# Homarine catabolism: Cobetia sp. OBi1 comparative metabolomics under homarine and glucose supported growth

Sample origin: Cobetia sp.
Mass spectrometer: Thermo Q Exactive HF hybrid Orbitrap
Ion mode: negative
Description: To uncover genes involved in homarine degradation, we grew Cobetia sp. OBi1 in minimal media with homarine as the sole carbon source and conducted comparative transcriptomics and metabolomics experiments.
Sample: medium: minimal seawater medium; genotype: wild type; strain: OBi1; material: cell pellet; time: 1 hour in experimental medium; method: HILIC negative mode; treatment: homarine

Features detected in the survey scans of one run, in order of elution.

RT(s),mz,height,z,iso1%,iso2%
5,69.008,2.6e5,-,-,-
5,100.003,2.5e5,-,-,-
5,137.035,2.3e5,-,-,-
5,88.987,2.0e5,-,-,-
5,62.984,1.7e5,-,-,-
5,185.010,1.7e5,-,-,-
5,99.925,1.6e5,-,-,-
5,102.019,8.1e4,-,-,-
5,126.030,6.2e4,-,-,-
6,92.050,2.6e5,-,-,-
6,131.035,2.4e5,-,-,-
6,133.051,2.3e5,-,-,-
6,100.039,2.1e5,-,-,-
6,171.067,2.0e5,-,-,-
6,157.051,2.0e5,-,-,-
6,125.035,1.9e5,-,-,-
6,74.024,1.9e5,-,-,-
6,111.019,1.8e5,-,-,-
6,61.115,1.8e5,-,-,-
6,159.067,1.8e5,-,-,-
6,98.966,1.6e5,-,-,-
6,148.112,1.6e5,-,-,-
6,112.014,1.4e5,-,-,-
6,115.014,1.4e5,-,-,-
6,94.029,1.3e5,-,-,-
6,76.003,1.3e5,-,-,-
6,122.024,1.3e5,-,-,-
6,123.019,1.1e5,-,-,-
6,84.019,1.0e5,-,-,-
6,186.078,1.0e5,-,-,-
6,157.011,1.0e5,-,-,-
6,103.003,9.7e4,-,-,-
6,144.056,9.6e4,-,-,-
6,156.940,9.4e4,-,-,-
6,129.030,9.3e4,-,-,-
6,112.039,9.1e4,-,-,-
6,140.046,8.9e4,-,-,-
6,110.024,8.8e4,-,-,-
6,198.078,8.7e4,-,-,-
6,116.034,8.5e4,-,-,-
6,84.044,7.5e4,-,-,-
6,61.008,7.5e4,-,-,-
6,166.957,7.5e4,-,-,-
6,61.004,7.0e4,-,-,-
6,61.027,6.6e4,-,-,-
6,93.019,6.3e4,-,-,-
6,142.050,5.3e4,-,-,-
6,129.018,5.1e4,-,-,-
6,127.014,4.8e4,-,-,-
7,283.639,1.1e5,-,-,-
7,211.280,1.1e5,-,-,-
7,144.975,9.4e4,-,-,-
7,212.874,9.1e4,-,-,-
7,283.629,7.8e4,-,-,-
7,165.019,7.6e4,-,-,-
7,158.934,6.5e4,-,-,-
7,188.939,5.8e4,-,-,-
7,93.000,5.2e4,-,-,-
7,135.035,4.4e4,-,-,-
7,146.097,3.9e4,-,-,-
7,170.027,3.5e4,-,-,-
7,96.019,3.1e4,-,-,-
8,121.029,2.2e5,-,-,-
8,98.955,1.5e5,-,-,-
8,137.023,9.6e4,-,-,-
8,227.526,6.2e4,-,-,-
9,81.963,4.5e4,-,-,-
10,61.036,6.5e4,-,-,-
11,128.009,1.2e5,-,-,-
11,212.133,1.1e5,-,-,-
11,61.027,5.6e4,-,-,-
11,258.081,5.0e4,-,-,-
11,132.929,4.4e4,-,-,-
11,215.082,4.3e4,-,-,-
12,136.051,2.2e5,-,-,-
12,100.039,1.7e5,-,-,-
12,159.067,1.2e5,-,-,-
12,64.969,3.7e4,-,-,-
13,76.987,9.0e4,-,-,-
14,250.145,1.3e5,-,-,-
14,110.043,4.5e4,-,-,-
15,201.981,1.0e5,-,-,-
15,87.027,2.9e4,-,-,-
16,269.249,2.9e4,-,-,-
17,61.006,5.3e4,-,-,-
17,145.014,5.1e4,-,-,-
17,117.091,4.3e4,-,-,-
18,227.520,4.0e4,-,-,-
18,160.949,3.5e4,-,-,-
18,127.014,3.1e4,-,-,-
18,185.154,2.9e4,-,-,-
20,121.051,2.4e5,-,-,-
20,133.051,2.4e5,-,-,-
20,105.045,2.3e5,-,-,-
20,130.040,2.2e5,-,-,-
20,163.062,2.2e5,-,-,-
20,157.051,1.5e5,-,-,-
20,131.036,1.5e5,-,-,-
20,122.035,1.5e5,-,-,-
20,76.987,1.5e5,-,-,-
20,159.067,1.4e5,-,-,-
20,90.009,1.1e5,-,-,-
20,189.078,1.1e5,-,-,-
20,108.056,9.9e4,-,-,-
20,135.067,9.5e4,-,-,-
20,172.062,9.2e4,-,-,-
20,146.072,9.0e4,-,-,-
20,161.046,5.6e4,-,-,-
20,161.083,5.6e4,-,-,-
20,202.073,5.6e4,-,-,-
20,185.083,5.4e4,-,-,-
20,162.078,5.3e4,-,-,-
20,152.046,4.6e4,-,-,-
20,174.078,4.3e4,-,-,-
20,133.040,4.3e4,-,-,-
20,187.062,4.1e4,-,-,-
20,160.051,3.9e4,-,-,-
20,97.028,2.9e4,-,-,-
20,84.044,2.9e4,-,-,-
20,165.040,2.8e4,-,-,-
21,140.046,2.7e4,-,-,-
22,224.038,3.1e4,-,-,-
22,215.083,3.0e4,-,-,-
24,158.046,3.7e4,-,-,-
26,212.016,5.3e4,-,-,-
26,114.055,2.7e4,-,-,-
27,141.019,2.6e4,-,-,-
28,127.039,3.4e4,-,-,-
28,61.027,3.3e4,-,-,-
28,285.271,2.8e4,-,-,-
29,130.930,7.6e4,-,-,-
29,61.017,4.6e4,-,-,-
29,227.509,3.6e4,-,-,-
29,337.331,3.0e4,-,-,-
30,248.582,3.0e4,-,-,-
31,119.060,3.8e4,-,-,-
31,107.037,3.7e4,-,-,-
31,133.059,3.0e4,-,-,-
31,135.044,2.8e4,-,-,-
32,61.027,3.3e4,-,-,-
32,127.896,2.9e4,-,-,-
33,326.188,2.8e4,-,-,-
36,171.102,3.0e4,-,-,-
38,133.051,1.2e5,-,-,-
38,131.036,8.9e4,-,-,-
38,116.024,5.2e4,-,-,-
38,118.926,4.0e4,-,-,-
38,198.954,3.5e4,-,-,-
39,159.067,7.9e4,-,-,-
39,140.046,3.3e4,-,-,-
39,123.067,3.0e4,-,-,-
39,79.029,2.9e4,-,-,-
39,184.062,2.6e4,-,-,-
39,108.039,2.6e4,-,-,-
40,69.008,6.9e4,-,-,-
40,63.991,3.4e4,-,-,-
41,76.987,1.8e5,-,-,-
41,76.003,6.6e4,-,-,-
41,119.060,3.8e4,-,-,-
41,160.062,3.6e4,-,-,-
41,133.040,3.1e4,-,-,-
41,84.027,3.1e4,-,-,-
46,414.876,3.0e4,-,-,-
46,236.125,2.9e4,-,-,-
47,336.328,9.5e4,-,-,-
48,257.240,3.1e4,-,-,-
48,311.902,3.1e4,-,-,-
50,61.002,1.1e5,-,-,-
50,227.494,3.0e4,-,-,-
50,213.186,2.8e4,-,-,-
51,107.933,4.2e4,-,-,-
52,61.998,9.6e4,-,-,-
53,276.932,3.1e4,-,-,-
53,224.038,3.0e4,-,-,-
56,76.987,1.7e5,-,-,-
56,138.066,1.1e5,-,-,-
56,149.046,8.5e4,-,-,-
56,90.009,7.4e4,-,-,-
56,104.024,5.7e4,-,-,-
56,135.055,4.5e4,-,-,-
56,165.078,2.9e4,-,-,-
56,200.094,2.7e4,-,-,-
57,206.046,4.1e4,-,-,-
59,159.011,3.6e4,-,-,-
59,63.961,3.4e4,-,-,-
59,474.286,3.3e4,-,-,-
60,93.020,1.1e5,-,-,-
60,212.019,1.1e5,-,-,-
60,283.639,1.0e5,-,-,-
60,157.011,9.6e4,-,-,-
60,68.024,9.0e4,-,-,-
60,283.629,7.1e4,-,-,-
60,94.962,3.8e4,-,-,-
60,124.001,2.7e4,-,-,-
60,79.956,2.6e4,-,-,-
61,212.132,9.2e4,-,-,-
61,146.097,3.4e4,-,-,-
61,117.055,2.8e4,-,-,-
62,121.051,2.3e5,-,-,-
62,133.051,2.2e5,-,-,-
